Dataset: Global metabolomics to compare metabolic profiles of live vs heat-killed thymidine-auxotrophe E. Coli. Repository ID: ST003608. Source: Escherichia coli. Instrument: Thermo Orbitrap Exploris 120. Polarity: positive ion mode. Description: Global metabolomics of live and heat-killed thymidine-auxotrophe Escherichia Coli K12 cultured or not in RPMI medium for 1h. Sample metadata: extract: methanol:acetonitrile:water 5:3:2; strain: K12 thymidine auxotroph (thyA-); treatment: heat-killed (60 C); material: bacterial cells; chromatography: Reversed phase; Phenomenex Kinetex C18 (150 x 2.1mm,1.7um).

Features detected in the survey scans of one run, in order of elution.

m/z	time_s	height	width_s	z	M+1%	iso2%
129.066	137	1.7e5	4	-	-	-
142.098	137	1.7e5	2	-	-	-
125.071	137	1.6e5	2	-	-	-
167.093	137	1.4e5	3	-	-	-
181.108	137	1.1e5	9	-	-	-
343.245	137	1.0e5	2	-	-	-
200.201	137	9.8e4	2	-	-	-
520.213	137	7.7e4	5	-	-	-
273.102	137	6.6e4	1	-	-	-
401.238	137	5.4e4	4	-	-	-
135.079	137	4.6e4	3	-	-	-
164.101	137	3.6e4	2	-	-	-
702.214	137	3.2e5	5	1	64	48
243.136	137	2.7e5	2	-	-	-
299.219	137	1.3e5	2	-	-	-
277.237	137	1.0e5	1	-	-	-
386.232	137	9.9e4	1	-	-	-
341.175	137	9.3e4	2	-	-	-
358.201	137	9.2e4	2	-	-	-
621.383	137	8.4e4	7	-	-	-
294.264	137	7.8e4	2	-	-	-
493.353	137	7.1e4	2	2	56	-
338.290	137	6.9e4	2	-	-	-
133.033	137	6.7e4	7	-	-	-
192.138	137	4.2e4	23	-	-	-
267.172	137	3.7e5	2	-	-	-
707.169	137	1.5e5	4	1	53	43
125.107	137	9.9e4	8	-	-	-
289.154	137	9.1e4	2	-	-	-
312.230	137	4.4e4	1	-	-	-
573.260	138	8.6e5	2	1	42	-
543.178	138	6.1e5	2	1	35	-
945.595	138	5.3e5	2	1	55	17
267.617	138	3.9e5	3	-	-	-
625.335	138	3.3e5	6	-	-	-
536.265	138	1.4e5	2	1	50	-
967.577	138	1.2e5	1	1	56	-
219.195	138	1.1e5	1	-	-	-
471.340	138	9.6e4	1	-	-	-
241.177	138	8.8e4	2	-	-	-
617.286	138	7.7e4	1	-	-	-
566.275	138	7.1e4	1	-	-	-
97.514	138	4.7e4	4	-	-	-
270.316	138	4.7e4	6	-	-	-
242.096	138	4.0e4	3	-	-	-
959.610	138	5.0e5	1	1	40	-
548.264	138	2.9e5	1	1	34	-
235.169	138	2.8e5	1	-	-	-
635.297	138	2.7e5	2	1	40	-
593.442	138	2.0e5	3	2	57	-
449.327	138	1.7e5	1	2	65	-
268.618	138	1.6e5	3	-	-	-
170.096	138	1.5e5	29	-	-	-
589.291	138	1.5e5	2	-	-	-
563.275	138	1.4e5	1	-	-	-
632.334	138	1.1e5	2	-	-	-
607.302	138	9.3e4	2	-	-	-
500.262	138	8.7e4	3	-	-	-
630.318	138	8.1e4	2	-	-	-
823.409	138	7.2e4	2	-	-	-
290.129	138	5.7e4	6	-	-	-
105.043	138	4.9e4	2	-	-	-
339.289	138	9.1e5	3	1	29	-
122.097	138	6.3e5	5	-	-	-
114.128	138	1.6e5	27	-	-	-
289.131	138	1.4e5	6	-	-	-
156.991	138	1.3e5	20	-	-	-
536.228	138	1.3e5	5	-	-	-
120.078	138	1.1e5	2	-	-	-
269.615	138	1.1e5	2	-	-	-
451.804	138	1.0e5	1	-	-	-
596.422	138	8.9e4	4	-	-	-
507.268	138	6.6e4	1	-	-	-
103.956	138	5.4e4	2	-	-	-
224.989	138	4.3e4	6	-	-	-
84.081	138	5.5e5	9	-	-	-
427.314	138	1.4e5	2	-	-	-
288.131	138	1.2e5	6	-	-	-
113.574	138	1.2e5	2	-	-	-
268.119	138	1.0e5	4	-	-	-
204.138	138	9.0e4	1	-	-	-
296.138	138	7.5e4	2	-	-	-
249.185	138	6.4e4	2	-	-	-
118.528	138	5.4e4	6	-	-	-
136.022	138	4.8e4	6	-	-	-
91.009	138	4.6e4	4	-	-	-
429.792	139	1.6e5	2	2	39	-
494.260	139	1.0e5	3	2	56	-
942.566	139	6.9e4	2	-	-	-
481.754	139	5.4e4	1	-	-	-
933.595	139	9.0e5	4	1	46	17
537.210	139	4.4e5	2	1	27	-
275.123	139	3.2e5	4	2	33	-
792.569	139	1.8e5	2	-	-	-
407.778	139	1.4e5	1	-	-	-
174.128	139	1.1e5	91	-	-	-
595.920	139	1.1e5	3	-	-	-
510.213	139	7.2e4	6	-	-	-
130.098	139	5.0e4	2	-	-	-
167.986	139	4.0e4	4	-	-	-
907.579	139	8.9e5	3	1	42	13
436.282	139	5.0e5	4	1	19	-
132.531	139	4.8e5	13	-	-	-
748.542	139	3.9e5	1	1	34	-
479.241	139	3.7e5	2	1	25	27
276.123	139	2.2e5	4	-	-	-
955.576	139	2.0e5	5	1	57	-
162.104	139	2.0e5	2	-	-	-
296.636	139	1.9e5	4	2	33	-
929.561	139	1.8e5	3	1	55	-
335.219	139	8.8e4	3	-	-	-
560.285	139	7.3e4	2	-	-	-
457.259	139	7.2e4	2	-	-	-
495.261	139	6.8e4	5	-	-	-
951.544	139	6.6e4	3	-	-	-
121.023	139	4.9e4	5	-	-	-
103.733	139	3.6e4	1	-	-	-
295.636	140	2.5e5	4	-	-	-
365.136	140	2.3e5	2	1	28	-
209.154	140	1.3e5	2	-	-	-
753.498	140	1.2e5	1	-	-	-
573.907	140	1.2e5	4	2	46	-
120.026	140	1.2e5	4	-	-	-
474.285	140	1.1e5	2	-	-	-
482.253	140	1.1e5	2	-	-	-
297.634	140	1.1e5	4	-	-	-
285.128	140	9.8e4	4	-	-	-
277.121	140	8.3e4	5	-	-	-
576.200	140	6.4e4	7	-	-	-
313.329	140	4.3e4	2	-	-	-
282.280	140	4.2e4	3	-	-	-
508.269	140	2.4e5	2	1	35	-
513.225	140	1.9e5	2	1	40	-
709.472	140	1.8e5	1	1	39	-
110.522	140	1.7e5	2	-	-	-
536.301	140	1.6e5	2	1	36	-
508.212	140	7.3e4	5	-	-	-
609.340	140	7.1e4	2	-	-	-
492.248	140	6.2e4	5	-	-	-
79.029	140	5.3e4	13	-	-	-
800.617	140	4.2e4	2	-	-	-
261.131	140	4.1e4	4	-	-	-
97.076	140	8.9e5	1	-	-	-
126.103	140	7.9e5	2	-	-	-
87.092	140	6.1e5	2	-	-	-
566.244	140	2.5e5	8	-	-	-
665.445	140	2.0e5	2	1	35	-
194.140	140	1.9e5	2	-	-	-
289.237	140	1.9e5	1	-	-	-
131.082	140	1.6e5	2	-	-	-
107.061	140	1.5e5	2	-	-	-
311.219	140	1.4e5	1	-	-	-
176.093	140	1.2e5	3	-	-	-
334.295	140	1.1e5	2	-	-	-
72.081	140	1.1e5	7	-	-	-
70.065	140	9.2e4	2	-	-	-
96.068	140	7.9e4	5	-	-	-
217.120	140	7.1e4	2	-	-	-
142.134	140	7.0e4	2	-	-	-
233.151	140	6.9e4	2	-	-	-
220.156	140	6.0e4	19	-	-	-
195.160	140	5.3e4	2	-	-	-
119.086	140	4.8e4	5	-	-	-
144.113	140	4.2e4	3	-	-	-
606.869	140	4.1e4	2	-	-	-
194.118	140	3.7e4	5	-	-	-
128.118	140	7.1e5	1	-	-	-
444.309	140	4.0e5	2	-	-	-
571.429	140	2.3e5	3	2	50	-
312.326	140	1.5e5	6	-	-	-
508.303	140	1.3e5	3	-	-	-
383.204	140	7.9e4	2	-	-	-
740.644	140	5.6e4	12	-	-	-
119.082	140	4.4e4	2	-	-	-
621.419	141	2.8e5	1	1	35	-
140.068	141	1.6e5	6	-	-	-
68.496	141	5.4e4	2	-	-	-
221.154	141	1.1e5	1	-	-	-
430.389	141	3.2e5	5	1	30	-
577.392	141	3.1e5	2	1	39	-
110.522	141	1.9e5	1	-	-	-
361.235	141	6.8e4	2	-	-	-
120.078	141	6.5e4	4	-	-	-
356.280	141	6.0e4	1	-	-	-
939.596	141	5.1e4	3	1	87	-
269.119	141	5.1e4	5	-	-	-
103.956	141	4.8e4	2	-	-	-
729.253	141	1.1e5	2	-	-	-
462.298	141	8.7e4	5	-	-	-
551.241	141	7.2e4	5	-	-	-
518.264	141	6.5e4	7	-	-	-
546.288	141	5.5e4	1	-	-	-
133.033	141	3.7e4	3	-	-	-
297.242	141	3.7e4	3	-	-	-
533.366	142	3.5e5	2	1	45	-
348.253	142	1.7e5	1	-	-	-
392.313	142	1.1e5	3	-	-	-
205.017	142	9.8e4	12	-	-	-
534.228	142	7.0e4	7	-	-	-
507.268	142	5.0e4	3	-	-	-
574.320	142	4.5e4	2	-	-	-
434.244	142	4.0e4	6	-	-	-
558.213	142	3.7e4	6	-	-	-
489.340	142	4.7e5	1	1	24	-
702.507	142	1.8e5	14	-	-	-
109.023	142	1.7e5	12	-	-	-
549.918	142	1.7e5	2	-	-	-
78.281	142	1.6e5	18	-	-	-
602.216	142	6.9e4	8	-	-	-
428.374	142	6.8e4	5	-	-	-
97.515	142	5.9e4	2	-	-	-
512.416	142	4.9e4	1	-	-	-
661.251	142	4.6e4	2	-	-	-
88.509	142	3.6e4	1	-	-	-
445.314	142	5.0e5	2	1	21	-
149.023	142	1.4e5	2	-	-	-
634.232	142	1.2e5	7	-	-	-
551.894	142	1.0e5	3	2	55	-
255.232	142	4.0e4	3	-	-	-
578.200	142	3.6e4	2	-	-	-
396.332	143	7.2e5	2	1	23	-
279.159	143	3.8e5	2	1	19	-
110.522	143	1.9e5	4	-	-	-
379.305	143	8.1e4	2	-	-	-
130.522	143	6.3e4	5	-	-	-
206.166	143	6.0e4	1	-	-	-
320.256	143	5.0e4	4	-	-	-
468.390	143	4.5e4	1	-	-	-
127.106	143	4.4e4	2	-	-	-
401.287	143	5.9e5	2	1	18	-
352.306	143	4.1e5	2	-	-	-
357.261	143	3.8e5	2	1	23	-
651.318	143	2.1e5	2	1	37	-
549.416	143	2.0e5	4	-	-	-
335.279	143	1.7e5	2	-	-	-
380.337	143	6.1e4	2	-	-	-
424.363	143	5.5e4	2	-	-	-
467.102	143	4.0e4	4	-	-	-
101.071	143	8.4e5	2	-	-	-
140.082	143	6.4e5	2	-	-	-
101.035	143	5.5e5	3	-	-	-
87.092	143	5.3e5	2	-	-	-
313.235	143	4.4e5	2	1	13	-
123.079	143	2.9e5	2	-	-	-
136.087	143	2.6e5	4	-	-	-
291.253	143	2.3e5	2	-	-	-
95.061	143	2.3e5	2	-	-	-
308.280	143	2.2e5	2	-	-	-
115.087	143	1.4e5	3	-	-	-
98.071	143	1.3e5	4	-	-	-
125.071	143	1.2e5	2	-	-	-
96.068	143	9.8e4	1	-	-	-
480.332	143	9.7e4	3	-	-	-
556.216	143	8.9e4	9	-	-	-
384.266	143	8.7e4	1	-	-	-
121.064	143	7.7e4	2	-	-	-
135.079	143	7.1e4	2	-	-	-
117.066	143	6.8e4	2	-	-	-
155.118	143	5.2e4	7	-	-	-
143.082	143	5.1e4	2	-	-	-
235.167	143	4.7e4	4	-	-	-
197.103	143	4.3e4	2	-	-	-
738.637	143	4.2e4	14	-	-	-
172.115	143	4.2e4	4	-	-	-
133.033	143	3.6e4	2	-	-	-
592.260	143	2.4e5	5	-	-	-
155.129	143	2.2e5	2	-	-	-
339.208	143	1.2e5	2	-	-	-
361.190	143	1.1e5	2	-	-	-
336.311	143	9.4e4	3	-	-	-
196.156	143	8.5e4	3	-	-	-
218.140	143	4.5e4	2	-	-	-
650.219	143	3.8e4	5	-	-	-
742.650	143	3.7e4	5	-	-	-
677.495	143	3.6e4	7	-	-	-
713.493	143	3.6e4	3	-	-	-
163.098	144	4.4e5	2	-	-	-
523.267	144	1.4e5	2	-	-	-
333.146	144	1.1e5	2	-	-	-
493.256	144	5.7e4	2	-	-	-
118.528	144	5.4e4	4	-	-	-
134.071	144	5.4e4	2	-	-	-
193.108	144	5.3e4	2	-	-	-
217.120	144	5.3e4	2	-	-	-
624.200	144	5.1e4	7	-	-	-
108.056	144	4.5e4	3	-	-	-
280.097	144	4.4e4	8	-	-	-
728.236	144	4.0e4	5	-	-	-
113.519	144	3.4e4	3	-	-	-
126.103	144	8.9e5	2	-	-	-
128.118	144	8.5e5	2	-	-	-
97.076	144	6.7e5	2	-	-	-
153.114	144	6.0e5	2	-	-	-
112.087	144	5.5e5	2	-	-	-
111.092	144	5.2e5	2	-	-	-
151.098	144	3.9e5	2	-	-	-
122.071	144	3.4e5	3	-	-	-
142.098	144	1.9e5	5	-	-	-
192.124	144	1.9e5	2	-	-	-
527.403	144	1.8e5	3	2	56	-
360.362	144	1.7e5	6	1	31	-
177.113	144	1.7e5	3	-	-	-
179.129	144	1.6e5	2	-	-	-
150.103	144	1.5e5	3	-	-	-
175.098	144	1.2e5	5	-	-	-
180.124	144	1.1e5	2	-	-	-
137.082	144	9.8e4	4	-	-	-
156.077	144	9.5e4	3	-	-	-
208.156	144	9.1e4	2	-	-	-
269.209	144	7.3e4	2	-	-	-
703.511	144	7.3e4	12	-	-	-
219.135	144	6.8e4	2	-	-	-
191.129	144	6.7e4	11	-	-	-
200.093	144	6.1e4	10	-	-	-
99.014	144	6.0e4	8	-	-	-
229.120	144	5.5e4	1	-	-	-
231.135	144	5.4e4	10	-	-	-
209.103	144	5.0e4	2	-	-	-
182.140	144	4.8e4	2	-	-	-
156.113	144	4.5e4	3	-	-	-
321.167	144	4.3e4	1	-	-	-
129.102	144	4.0e4	4	-	-	-
660.248	144	1.1e5	8	-	-	-
529.881	144	8.3e4	4	2	68	-
593.264	144	6.9e4	10	-	-	-
272.258	144	6.5e4	1	-	-	-
327.271	144	4.1e4	6	-	-	-
141.959	144	1.9e5	12	-	-	-
627.330	144	1.6e5	1	1	38	-
582.232	144	8.5e4	7	-	-	-
622.374	144	8.3e4	1	-	-	-
650.406	144	6.6e4	1	-	-	-
720.545	144	4.1e4	3	-	-	-
598.182	144	3.4e4	2	-	-	-
98.512	145	7.2e5	5	-	-	-
182.985	145	5.6e5	44	-	-	-
112.520	145	1.9e5	2	-	-	-
696.270	145	5.5e4	2	-	-	-
321.315	145	6.8e4	4	-	-	-
675.676	145	4.7e4	2	-	-	-
380.725	145	4.2e4	11	-	-	-
164.107	145	3.7e4	6	-	-	-
110.071	145	6.8e5	1	-	-	-
101.071	145	4.9e5	1	-	-	-
112.087	145	3.4e5	1	-	-	-
727.508	145	3.1e5	24	-	-	-
748.487	146	2.8e5	22	-	-	-
724.490	146	5.1e4	14	-	-	-
766.534	146	4.8e4	5	-	-	-
84.586	146	4.6e4	2	-	-	-
90.009	146	4.6e4	3	-	-	-
520.270	146	1.4e5	2	1	41	-
547.280	146	7.2e4	2	-	-	-
507.867	146	6.1e4	5	-	-	-
527.183	146	5.7e5	2	1	32	-
369.170	146	5.2e5	2	1	22	-
249.112	146	1.8e5	2	-	-	-
562.316	146	1.6e5	2	1	40	-
522.319	146	1.5e5	2	1	27	-
629.335	146	1.1e5	2	-	-	-
383.149	146	9.7e4	2	-	-	-
601.291	146	9.4e4	1	-	-	-
105.069	146	9.1e4	2	-	-	-
722.506	146	6.7e4	2	-	-	-
544.301	146	4.2e4	2	-	-	-
261.131	146	3.7e4	10	-	-	-
118.123	146	3.5e4	12	-	-	-
111.092	146	8.0e5	1	-	-	-
153.114	146	6.7e5	6	1	8	-
112.087	146	6.3e5	2	-	-	-
532.270	146	5.1e5	2	1	31	-
167.129	146	3.5e5	7	-	-	-
99.092	146	3.2e5	1	-	-	-
129.066	146	2.8e5	2	-	-	-
619.302	146	2.7e5	2	1	38	-
74.060	146	2.2e5	2	-	-	-
573.296	146	2.1e5	2	-	-	-
169.145	146	1.8e5	3	-	-	-
154.134	146	1.7e5	1	-	-	-
152.118	146	1.7e5	2	-	-	-
550.280	146	1.4e5	1	-	-	-
125.107	146	1.4e5	1	-	-	-
575.312	146	1.2e5	3	-	-	-
546.285	146	1.1e5	2	-	-	-
119.082	146	9.8e4	3	-	-	-
614.323	146	8.7e4	2	-	-	-
72.081	146	8.3e4	2	-	-	-
169.108	146	6.8e4	5	-	-	-
717.455	146	6.5e4	2	-	-	-
600.307	146	6.3e4	1	-	-	-
616.339	146	5.4e4	2	-	-	-
591.307	146	5.1e4	2	-	-	-
209.946	146	3.7e4	5	-	-	-
101.035	147	5.4e5	2	-	-	-
425.215	147	2.0e5	76	-	-	-
740.521	147	1.0e5	23	1	46	-
678.479	147	9.0e4	2	-	-	-
508.369	147	4.2e4	3	-	-	-
884.462	147	3.9e4	13	-	-	-
749.490	147	1.3e5	19	1	30	-
